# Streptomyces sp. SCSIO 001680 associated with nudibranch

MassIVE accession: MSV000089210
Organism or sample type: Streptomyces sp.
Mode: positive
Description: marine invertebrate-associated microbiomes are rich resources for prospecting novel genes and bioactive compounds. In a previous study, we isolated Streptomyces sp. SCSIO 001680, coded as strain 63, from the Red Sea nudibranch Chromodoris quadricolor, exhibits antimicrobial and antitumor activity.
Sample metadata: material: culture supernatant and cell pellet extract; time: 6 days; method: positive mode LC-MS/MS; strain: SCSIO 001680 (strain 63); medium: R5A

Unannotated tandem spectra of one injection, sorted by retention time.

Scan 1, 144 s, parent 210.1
70.2|8;88.2|5;123.1|12;166.1|2;210.1|100

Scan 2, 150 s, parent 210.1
70.2|7;88.2|6;123.1|13;166.1|2;210.1|100

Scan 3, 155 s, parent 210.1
70.2|9;88.2|5;123.1|12;154.1|2;210.1|100

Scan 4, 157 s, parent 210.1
70.2|7;88.2|4;100.2|9;123.1|12;154.1|4;210.1|100

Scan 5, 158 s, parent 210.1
70.2|7;88.2|4;100.2|8;123.1|10;154.1|2;210.1|100

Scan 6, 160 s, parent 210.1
70.2|10;88.2|4;100.2|7;123.1|11;154.1|3;210.1|100

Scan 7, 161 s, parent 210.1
70.2|8;88.2|6;100.2|8;123.1|12;154.1|3;210.1|100

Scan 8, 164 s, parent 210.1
70.2|9;88.2|5;123.1|13;154.1|4;210.1|100

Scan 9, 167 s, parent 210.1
70.2|8;100.2|9;123.1|13;154.1|2;210.1|100

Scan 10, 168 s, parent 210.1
70.2|8;88.2|6;100.2|11;123.1|12;154.1|5;210.1|100

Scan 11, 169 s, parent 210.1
70.2|9;88.2|4;123.1|12;154.1|3;210.1|100

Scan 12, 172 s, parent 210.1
70.2|9;88.2|5;123.1|12;154.1|3;210.1|100

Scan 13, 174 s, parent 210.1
70.2|10;88.2|5;123.1|9;154.1|4;210.1|100

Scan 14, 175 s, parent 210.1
70.2|11;88.2|5;100.2|9;123.1|10;210.1|100

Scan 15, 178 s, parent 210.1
70.2|10;88.2|5;123.1|12;166.1|4;210.1|100

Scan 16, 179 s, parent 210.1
70.2|13;88.2|5;100.2|8;123.1|11;210.1|100

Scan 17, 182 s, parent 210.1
70.2|13;98.1|4;100.2|9;123.1|13;154.1|5;210.1|100

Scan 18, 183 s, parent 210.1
70.2|11;123.1|11;154.1|5;210.1|100

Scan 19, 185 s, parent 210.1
70.2|10;100.2|8;123.1|9;154.1|4;210.1|100

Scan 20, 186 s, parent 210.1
70.2|11;100.2|9;123.1|10;154.1|4;210.1|100

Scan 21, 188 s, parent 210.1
70.2|12;100.2|10;123.1|12;154.1|4;210.1|100

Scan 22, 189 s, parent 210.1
70.2|11;100.2|9;123.1|13;154.1|5;210.1|100

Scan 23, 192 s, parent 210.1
70.2|12;123.1|11;154.1|4;210.1|100

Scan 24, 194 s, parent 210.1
70.2|15;100.2|8;123.1|12;154.1|5;210.1|100

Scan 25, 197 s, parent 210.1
70.2|12;100.2|10;123.1|13;154.1|5;210.1|100

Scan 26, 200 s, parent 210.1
70.2|11;100.2|7;123.1|11;154.1|6;210.1|100

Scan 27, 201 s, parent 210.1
70.2|14;98.1|6;123.1|8;154.1|5;210.1|100

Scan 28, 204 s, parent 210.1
70.2|14;123.1|11;154.1|6;210.1|100

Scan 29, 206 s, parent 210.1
70.2|19;98.1|8;123.1|11;154.1|8;210.1|100

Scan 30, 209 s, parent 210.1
70.2|22;98.1|9;123.1|13;154.1|10;210.1|100

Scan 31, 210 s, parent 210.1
70.2|14;100.2|9;123.1|11;154.1|6;210.1|100

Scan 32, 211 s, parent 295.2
70.2|15;112.2|6;116.1|19;121.1|67;175.2|48;236.1|4;295.2|100

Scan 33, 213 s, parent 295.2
70.2|14;114.2|5;116.1|20;121.1|59;175.2|50;295.2|100

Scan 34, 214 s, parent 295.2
70.2|16;112.2|5;121.1|69;130.2|10;175.2|46;236.1|3;295.2|100

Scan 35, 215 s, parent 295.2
70.2|18;112.2|8;116.1|26;121.1|71;175.2|51;236.1|4;295.2|100

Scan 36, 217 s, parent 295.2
70.2|17;114.2|5;116.1|21;121.1|65;130.2|11;175.2|49;295.2|100

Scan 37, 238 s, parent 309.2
84.2|15;86.2|6;121.1|32;144.2|27;189.2|43;309.2|100

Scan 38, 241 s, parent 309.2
84.2|20;116.1|5;121.1|39;130.2|13;144.2|31;189.2|48;309.2|100

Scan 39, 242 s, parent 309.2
84.2|18;116.1|3;121.1|34;144.2|30;189.2|48;309.2|100

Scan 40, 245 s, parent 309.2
84.2|17;116.1|4;121.1|35;126.2|8;130.2|14;144.2|26;145.2|3;189.2|47;309.2|100

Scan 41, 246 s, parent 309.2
84.2|21;102.2|4;121.1|34;126.2|5;130.2|14;144.2|34;189.2|48;309.2|100

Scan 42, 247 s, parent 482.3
70.2|5;93.2|5;127.1|100;157.2|12;185.1|56;209.1|12;420.3|37;438.3|58;464.3|18;482.3|50

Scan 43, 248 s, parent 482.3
127.1|100;131.2|5;143.1|7;157.2|9;185.1|54;402.3|14;420.3|47;438.3|55;464.3|18;482.3|45

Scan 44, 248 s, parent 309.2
84.2|16;86.2|6;121.1|32;126.2|6;130.2|15;144.2|26;189.2|43;201.2|3;309.2|100

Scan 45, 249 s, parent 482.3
127.1|100;131.2|7;159.2|11;185.1|57;199.2|15;402.3|12;420.3|41;438.3|53;464.3|14;482.3|47

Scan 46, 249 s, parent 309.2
84.2|18;86.2|4;102.2|4;121.1|36;126.2|4;130.2|13;144.2|25;189.2|47;309.2|100

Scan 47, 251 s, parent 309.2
84.2|19;86.2|6;102.2|4;121.1|34;126.2|6;130.2|15;144.2|27;189.2|48;292.2|3;309.2|100

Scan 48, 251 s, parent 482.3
127.1|100;131.2|6;159.2|10;175.2|6;185.1|31;199.2|12;420.3|24;438.3|73;464.3|14;482.3|57

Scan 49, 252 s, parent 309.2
84.2|17;86.2|6;116.1|2;121.1|30;126.2|6;130.2|13;144.2|22;189.2|43;309.2|100

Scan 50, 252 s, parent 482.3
70.2|6;86.2|7;127.1|100;131.2|6;159.2|13;185.1|23;199.2|12;420.3|13;438.3|69;482.3|57

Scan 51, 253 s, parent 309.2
70.2|2;84.2|17;121.1|32;126.2|7;128.2|2;130.2|14;144.2|26;189.2|47;201.2|4;309.2|100

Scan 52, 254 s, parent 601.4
84.2|31;102.2|28;112.1|4;138.2|6;165.2|14;183.2|18;201.2|82;283.2|11;601.4|100

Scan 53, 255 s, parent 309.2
84.2|17;86.2|5;102.2|4;116.1|3;121.1|38;126.2|6;130.2|13;144.2|24;189.2|43;309.2|100

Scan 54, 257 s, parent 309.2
84.2|17;86.2|6;121.1|34;126.2|6;128.2|2;130.2|11;144.2|24;189.2|49;201.2|4;309.2|100

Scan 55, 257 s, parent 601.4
84.2|34;100.1|15;102.2|32;154.1|11;165.2|14;183.2|20;201.2|87;283.2|12;401.3|10;601.4|100

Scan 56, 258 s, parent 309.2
70.2|2;84.2|16;86.2|5;102.2|4;121.1|32;126.2|4;130.2|13;144.2|25;189.2|45;309.2|100

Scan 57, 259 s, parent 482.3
86.2|9;127.1|78;143.1|9;159.2|17;184.1|17;199.2|19;420.3|10;438.3|100;464.3|10;482.3|61

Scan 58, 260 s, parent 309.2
84.2|14;86.2|5;116.1|4;121.1|33;126.2|7;128.2|2;130.2|13;144.2|25;189.2|43;309.2|100

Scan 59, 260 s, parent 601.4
84.2|28;102.2|29;112.1|5;138.2|5;165.2|14;183.2|19;201.2|71;283.2|10;401.3|10;601.4|100

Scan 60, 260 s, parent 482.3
127.1|85;131.2|11;143.1|9;159.2|20;184.1|16;199.2|19;420.3|14;438.3|100;464.3|9;482.3|62

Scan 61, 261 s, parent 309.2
70.2|4;84.2|15;86.2|4;121.1|32;126.2|6;130.2|10;144.2|23;172.2|10;189.2|42;309.2|100

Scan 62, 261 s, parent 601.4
84.2|30;102.2|33;138.2|5;154.1|10;165.2|13;183.2|17;201.2|85;283.2|11;401.2|11;601.4|100

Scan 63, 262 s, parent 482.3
127.1|75;131.2|8;143.1|11;157.2|13;159.2|16;184.1|15;199.2|20;420.3|14;438.3|100;482.3|62

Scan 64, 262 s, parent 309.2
84.2|14;86.2|5;116.1|8;121.1|33;126.2|5;130.2|10;144.2|22;172.2|9;189.2|42;309.2|100

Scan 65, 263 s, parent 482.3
105.1|5;127.1|80;131.2|8;143.1|9;159.2|17;185.1|15;199.2|20;420.3|13;438.3|100;482.3|61

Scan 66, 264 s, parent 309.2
70.2|6;84.2|13;116.1|11;121.1|42;126.2|5;130.2|9;144.2|24;172.2|10;189.2|46;309.2|100

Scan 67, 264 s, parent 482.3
127.1|71;131.2|10;143.1|11;157.2|12;159.2|16;184.1|16;199.2|16;420.3|13;438.3|100;482.3|61

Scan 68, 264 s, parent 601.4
84.2|31;102.2|30;138.2|6;154.1|11;165.2|14;183.2|18;201.2|81;283.2|13;401.2|11;601.4|100

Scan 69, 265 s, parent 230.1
68.2|5;72.2|13;127.1|100;186.2|64;230.1|38

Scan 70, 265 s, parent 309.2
70.2|5;84.2|16;116.1|9;121.1|42;126.2|6;130.2|11;144.2|25;172.2|10;189.2|48;309.2|100

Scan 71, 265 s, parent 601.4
84.2|35;102.2|29;138.2|6;154.1|10;165.2|13;183.2|18;201.2|82;283.2|11;401.3|10;601.4|100

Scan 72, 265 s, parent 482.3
127.1|74;131.2|9;143.1|10;157.2|12;159.2|16;184.1|16;199.2|19;420.3|14;438.3|100;482.3|63

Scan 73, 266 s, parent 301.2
70.2|10;84.2|56;102.2|82;112.1|5;138.2|7;154.1|6;165.2|8;171.2|8;184.1|12;201.2|100

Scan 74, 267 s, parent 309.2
84.2|18;86.2|6;121.1|40;126.2|7;128.2|3;130.2|15;144.2|29;172.2|12;189.2|52;309.2|100

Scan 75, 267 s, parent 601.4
84.2|28;102.2|30;138.2|6;154.1|10;165.2|13;183.2|17;201.2|79;283.2|11;401.3|10;601.4|100

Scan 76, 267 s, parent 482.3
70.2|7;86.2|8;127.1|79;131.2|7;143.1|10;159.2|17;184.1|18;199.2|20;438.3|100;482.3|63

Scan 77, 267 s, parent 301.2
84.2|49;86.2|20;102.2|61;112.1|7;154.1|8;165.2|7;201.2|100;202.2|8

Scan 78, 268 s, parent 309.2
84.2|20;86.2|7;121.1|42;126.2|7;128.2|3;130.2|15;144.2|33;172.2|13;189.2|51;309.2|100

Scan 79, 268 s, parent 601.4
84.2|31;100.1|12;102.2|32;154.1|11;165.2|13;183.2|19;201.2|88;283.2|10;401.3|10;601.4|100

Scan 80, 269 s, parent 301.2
70.2|4;84.2|46;102.2|72;112.1|4;138.2|6;154.1|9;165.2|8;201.2|100;202.2|9;283.2|6

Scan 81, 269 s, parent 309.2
84.2|21;86.2|7;121.1|39;126.2|8;128.2|3;130.2|17;144.2|32;172.2|13;189.2|49;309.2|100

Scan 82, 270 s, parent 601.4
84.2|31;100.1|13;102.2|33;154.1|10;165.2|15;183.2|18;201.2|86;283.2|11;401.3|10;601.4|100

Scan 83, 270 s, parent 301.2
70.2|11;84.2|53;102.2|70;112.1|7;138.2|6;154.1|7;165.2|7;183.2|8;201.2|100;219.2|8

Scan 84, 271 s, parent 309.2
84.2|22;86.2|6;121.1|41;126.2|9;130.2|17;144.2|33;145.2|3;172.2|12;189.2|52;309.2|100

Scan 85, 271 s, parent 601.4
84.2|32;102.2|29;154.1|10;165.2|13;168.2|7;183.2|16;201.2|84;283.2|12;401.3|10;601.4|100

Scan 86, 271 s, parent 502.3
70.2|7;85.2|26;102.2|21;129.2|5;138.2|10;166.1|13;184.1|89;201.2|25;401.3|10;502.3|100

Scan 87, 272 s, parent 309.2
84.2|21;86.2|7;121.1|38;126.2|7;128.2|3;130.2|18;144.2|32;172.2|13;189.2|49;309.2|100

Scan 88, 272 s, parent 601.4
84.2|29;100.1|12;102.2|30;154.1|11;165.2|13;183.2|18;201.2|80;283.2|11;401.3|10;601.4|100

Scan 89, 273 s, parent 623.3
106.1|3;123.1|3;223.1|8;279.2|3;323.2|18;405.2|2;423.2|14;523.3|11;579.3|4;623.3|100

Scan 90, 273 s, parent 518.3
84.2|16;100.2|28;102.2|15;154.1|34;182.1|28;184.1|11;200.1|59;201.2|31;309.2|14;518.3|100

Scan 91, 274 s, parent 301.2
84.2|40;100.1|23;102.2|72;112.1|7;154.1|7;165.2|5;184.1|10;201.2|100;202.2|10;283.2|5

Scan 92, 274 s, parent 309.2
84.2|19;86.2|6;121.1|35;126.2|7;130.2|16;144.2|30;172.2|13;189.2|48;190.2|4;309.2|100

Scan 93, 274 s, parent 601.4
84.2|28;100.1|12;102.2|27;154.1|9;165.2|13;183.2|16;201.2|73;283.2|11;401.3|10;601.4|100

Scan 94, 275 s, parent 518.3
84.2|11;100.2|22;102.2|15;154.1|35;182.1|28;184.1|6;200.1|58;201.2|27;309.2|9;518.3|100

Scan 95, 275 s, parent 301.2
84.2|53;102.2|68;112.1|8;138.2|7;143.2|10;165.2|8;171.2|7;201.2|100;202.2|13;283.2|7

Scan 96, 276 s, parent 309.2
84.2|19;86.2|7;121.1|38;126.2|8;130.2|17;144.2|32;172.2|13;189.2|53;190.2|4;309.2|100

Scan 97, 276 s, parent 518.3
84.2|11;100.2|25;102.2|15;154.1|36;182.1|27;184.1|6;200.1|61;201.2|30;309.2|12;518.3|100

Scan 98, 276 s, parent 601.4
84.2|28;100.1|12;102.2|28;154.1|9;165.2|13;183.2|17;201.2|74;283.2|11;401.3|10;601.4|100

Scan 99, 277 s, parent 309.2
84.2|20;86.2|6;121.1|36;126.2|7;130.2|16;144.2|31;172.2|13;189.2|50;190.2|4;309.2|100

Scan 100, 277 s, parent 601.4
84.2|28;100.1|11;102.2|30;154.1|10;165.2|14;183.2|18;201.2|84;283.2|12;401.3|10;601.4|100
